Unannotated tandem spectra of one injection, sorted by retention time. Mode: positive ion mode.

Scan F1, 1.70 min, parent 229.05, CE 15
mz,intensity
56.53,421
75.82,605
89.96,815
110.10,999
118.52,683
170.06,789
171.53,946
199.11,394
229.06,447

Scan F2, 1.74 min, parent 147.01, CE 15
mz,intensity
51.19,216
52.08,324
54.20,594
58.85,270
60.30,324
61.29,375
61.91,203
62.00,459
64.33,297
66.08,201
74.72,230
77.08,230
78.98,324
81.05,280
81.27,999
85.97,270
90.51,319
97.07,554
98.70,307
100.34,338
102.52,270
103.46,270
108.75,270
111.18,284
111.88,351
115.91,500
121.96,297
138.17,189
138.40,350
140.95,472
144.01,252

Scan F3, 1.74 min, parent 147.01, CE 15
mz,intensity
70.23,285
86.66,999
93.56,469
134.13,469

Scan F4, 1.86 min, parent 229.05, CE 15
mz,intensity
64.09,999
64.31,244
64.55,244
77.90,315
84.02,231
89.11,207
91.07,292
91.32,244
101.22,426
111.34,219
116.38,219
119.16,536
125.54,366
127.73,573
138.05,195
139.20,402
139.25,353
140.99,252
146.80,475
147.06,341
153.13,171
172.85,219
192.76,244
207.73,426
212.13,183
213.74,231
221.37,305
221.77,329
223.48,402

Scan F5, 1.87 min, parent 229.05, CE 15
mz,intensity
72.70,352
75.56,838
136.28,353
138.61,279
143.54,279
170.44,999
195.98,411

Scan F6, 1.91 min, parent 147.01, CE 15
mz,intensity
51.43,195
59.49,432
63.14,244
64.01,225
67.64,353
69.44,999
73.97,213
97.92,231
99.74,292
106.31,390
107.16,216
109.03,195
118.60,207
118.90,547
121.00,244
121.10,268
127.12,256
131.10,366
138.63,195
139.88,231

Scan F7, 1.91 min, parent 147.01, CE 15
mz,intensity
86.41,573
105.24,999
121.05,922
137.62,996
138.44,615

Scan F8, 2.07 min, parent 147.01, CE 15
mz,intensity
50.66,245
52.43,385
65.21,350
68.23,383
81.22,380
83.08,280
86.03,579
96.18,771
100.33,508
103.09,333
103.75,894
106.20,403
113.54,368
124.32,543
135.80,257
138.15,468
140.41,263
142.24,298
146.77,999
147.08,508

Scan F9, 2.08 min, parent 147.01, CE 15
mz,intensity
107.35,999

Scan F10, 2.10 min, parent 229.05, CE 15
mz,intensity
51.17,333
51.36,434
52.57,319
55.35,376
59.33,912
67.62,637
76.58,290
76.73,275
78.28,434
86.06,304
92.92,446
94.13,232
106.02,999
109.85,521
111.25,579
126.07,217
130.70,492
139.98,550
141.21,228
150.94,203
153.08,550
190.81,507
191.68,285
192.98,507
193.52,229
195.04,290
200.33,232
207.04,275
220.13,391
223.47,652

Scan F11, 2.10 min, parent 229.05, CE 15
mz,intensity
147.99,999
156.01,303
181.26,392
224.12,571

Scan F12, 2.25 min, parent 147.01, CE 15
mz,intensity
56.84,999
60.35,349
61.10,743
64.01,488
67.40,627
80.24,372
91.96,395
92.71,372
108.46,395
122.52,535
123.99,697
129.14,906
133.82,604
143.53,349
143.84,325

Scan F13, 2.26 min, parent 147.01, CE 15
mz,intensity
67.81,457
73.69,999
75.47,428
105.05,457
131.67,771

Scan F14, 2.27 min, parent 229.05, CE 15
mz,intensity
52.10,250
67.12,373
69.70,515
75.14,312
76.14,250
84.41,793
110.06,234
118.26,232
123.40,250
126.66,999
143.07,421
157.18,280
157.44,374
171.67,281
190.04,484
197.56,296
199.96,546
211.85,842
220.61,561

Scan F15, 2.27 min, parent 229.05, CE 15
mz,intensity
57.27,908
92.29,999
199.45,636
212.22,862

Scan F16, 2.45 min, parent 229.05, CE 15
mz,intensity
51.06,236
58.19,486
60.16,285
93.09,371
100.02,208
102.34,264
111.35,208
114.49,429
115.54,333
147.74,208
148.06,319
160.77,278
166.09,541
178.67,264
185.07,208
187.13,541
188.35,388
192.90,665
196.47,222
199.46,458
205.57,236
208.47,264
218.52,999
219.46,208
223.80,236
225.91,333

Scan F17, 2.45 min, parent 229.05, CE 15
mz,intensity
137.65,372
137.78,400
170.36,999
188.34,475

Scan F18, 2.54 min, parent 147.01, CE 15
mz,intensity
61.13,446
72.87,871
76.60,298
77.75,650
82.73,468
84.45,404
88.08,616
90.96,319
93.84,404
97.18,675
97.87,553
115.16,402
115.53,999
120.01,489
125.79,574
130.29,361
141.49,425

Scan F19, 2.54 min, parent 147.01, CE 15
mz,intensity
85.78,396
88.80,999
102.97,312
133.87,624

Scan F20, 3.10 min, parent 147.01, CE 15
mz,intensity
50.40,651
56.68,465
62.84,349
65.51,349
73.44,581
92.98,999
96.02,720
107.26,627
122.70,906
139.09,418
145.12,441

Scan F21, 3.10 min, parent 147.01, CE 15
mz,intensity
129.41,999

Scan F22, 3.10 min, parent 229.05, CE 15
mz,intensity
54.21,254
64.82,317
75.75,522
88.22,999
92.46,301
107.58,238
121.22,523
129.61,587
132.92,539
141.27,491
148.40,376
168.48,428
181.08,238
190.53,460
202.86,238
224.60,317
226.52,444

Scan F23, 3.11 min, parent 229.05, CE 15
mz,intensity
83.36,395
96.97,395
99.47,916
181.31,687
191.91,999
194.32,728
194.35,395
204.51,395

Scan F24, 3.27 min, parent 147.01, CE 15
mz,intensity
50.25,333
53.87,316
53.99,300
63.11,999
65.89,383
69.62,933
71.80,416
76.05,250
81.56,416
89.99,293
92.67,566
95.77,316
105.81,433
110.12,400
111.63,916
124.38,333
134.57,716
135.49,333
136.84,250

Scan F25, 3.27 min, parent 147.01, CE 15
mz,intensity
60.19,405
64.38,453
93.41,432
93.56,702
105.14,999

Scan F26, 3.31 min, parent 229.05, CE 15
mz,intensity
92.91,666
158.11,893
162.00,904
194.28,999

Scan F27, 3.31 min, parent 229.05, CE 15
mz,intensity
98.98,999

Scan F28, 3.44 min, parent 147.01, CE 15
mz,intensity
50.18,813
53.44,457
56.89,491
68.53,694
72.71,660
76.31,593
86.42,826
86.65,322
92.69,271
95.97,356
101.46,999
132.53,305
134.45,407
135.87,779
140.74,254
145.31,745

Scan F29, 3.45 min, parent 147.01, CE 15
mz,intensity
139.30,999

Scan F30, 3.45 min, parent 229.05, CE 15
mz,intensity
52.52,353
57.02,261
57.96,323
65.85,492
75.03,292
85.57,584
86.11,396
93.95,476
104.24,554
104.82,490
106.64,999
109.67,306
114.35,692
120.84,490
130.93,323
133.05,230
134.85,230
139.31,323
148.20,415
153.06,307
170.75,753
173.83,323
178.04,215
185.28,738
186.40,630
213.60,400
224.40,677
225.72,400

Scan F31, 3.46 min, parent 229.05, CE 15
mz,intensity
61.10,575
102.80,636
111.10,634
139.79,666
156.13,575
193.60,999
203.46,666

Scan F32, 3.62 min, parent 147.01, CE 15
mz,intensity
51.61,506
52.60,567
53.07,560
60.96,528
66.26,459
70.37,540
75.91,474
102.02,999
102.70,567
108.04,513
115.00,378
128.59,888
135.26,639
136.25,891
140.15,540

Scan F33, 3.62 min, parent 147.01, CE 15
mz,intensity
60.02,384
91.74,999
125.32,711
133.36,346

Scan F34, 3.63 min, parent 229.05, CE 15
mz,intensity
50.27,187
63.46,458
64.39,212
69.06,999
89.48,303
96.38,353
103.94,328
113.88,529
114.34,223
121.41,223
130.33,221
131.74,188
163.71,223
166.08,223
168.53,176
169.16,341
171.58,423
172.43,294
190.62,235
194.72,388
201.90,282
205.06,259
214.56,165
218.06,282

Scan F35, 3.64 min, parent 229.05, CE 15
mz,intensity
109.85,390
121.01,417
124.04,349
125.11,349
148.99,999
156.29,349
161.07,349
162.31,604
172.51,488
205.44,325

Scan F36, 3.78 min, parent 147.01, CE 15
mz,intensity
52.42,999
54.64,871
55.78,454
64.68,435
95.64,564
110.74,384
114.24,999
118.76,384
134.38,359
135.90,487
143.42,384

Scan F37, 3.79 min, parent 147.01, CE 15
mz,intensity
56.83,999
101.16,999

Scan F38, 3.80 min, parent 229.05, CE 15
mz,intensity
50.69,186
56.05,156
56.77,173
57.30,210
62.68,189
66.55,200
68.13,316
76.52,400
83.09,558
87.93,242
89.97,431
92.75,323
104.99,168
112.53,158
117.82,158
141.06,229
141.34,221
146.75,473
163.67,999
166.00,200
166.12,221
196.00,284
223.36,179

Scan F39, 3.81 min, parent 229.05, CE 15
mz,intensity
147.49,999
159.10,714
179.04,714
179.98,714
190.08,904
227.55,666

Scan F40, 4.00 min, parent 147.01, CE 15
mz,intensity
55.44,999
60.84,295
62.72,407
63.01,351
73.12,259
95.00,684
95.28,308
105.00,333
105.88,777
106.74,351
107.95,259
111.83,462
120.65,278
137.29,500

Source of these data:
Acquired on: Waters SYNAPT G2-S
